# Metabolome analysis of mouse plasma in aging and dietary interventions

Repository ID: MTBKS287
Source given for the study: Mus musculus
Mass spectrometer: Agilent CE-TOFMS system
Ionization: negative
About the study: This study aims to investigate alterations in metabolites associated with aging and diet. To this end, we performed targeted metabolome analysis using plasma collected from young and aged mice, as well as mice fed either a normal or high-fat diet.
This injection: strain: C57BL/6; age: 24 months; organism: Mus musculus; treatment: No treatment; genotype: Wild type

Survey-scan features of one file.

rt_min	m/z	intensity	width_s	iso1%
3.27	60.609	3.3e3	7	-
3.27	92.364	2.9e3	8	-
3.27	152.060	2.3e3	8	-
3.27	118.692	1.7e3	5	-
3.28	59.980	1.6e4	6	-
3.28	118.313	1.9e3	3	-
3.28	118.439	1.9e3	4	-
3.30	58.874	4.3e3	5	-
3.31	61.409	2.0e3	7	-
3.32	58.942	4.5e3	8	-
3.32	118.927	1.9e3	5	-
3.33	119.963	6.5e3	5	-
3.33	120.614	3.5e3	7	-
3.34	77.024	1.7e3	13	-
3.35	60.094	9.9e3	7	-
3.35	120.447	4.3e3	8	-
3.36	60.936	2.5e3	5	-
3.38	60.121	8.7e3	14	-
3.38	58.661	3.8e3	5	-
3.40	120.985	2.4e3	10	-
3.40	118.806	1.6e3	6	-
3.40	61.711	1.6e3	3	-
3.41	194.984	2.2e3	51	-
3.41	118.749	1.7e3	5	-
3.42	60.248	6.1e3	6	-
3.42	61.090	3.0e3	8	-
3.43	59.743	1.1e4	5	-
3.43	60.655	3.3e3	15	-
3.43	60.705	3.1e3	7	-
3.43	92.471	2.2e3	8	-
3.43	118.161	1.9e3	9	-
3.43	155.000	1.7e3	5	-
3.43	118.971	1.7e3	5	-
3.44	60.148	7.1e3	4	-
3.44	58.580	3.2e3	7	-
3.46	120.479	4.1e3	4	-
3.47	60.809	3.0e3	5	-
3.47	118.287	2.0e3	6	-
3.47	118.059	1.9e3	7	-
3.48	120.174	7.6e3	7	-
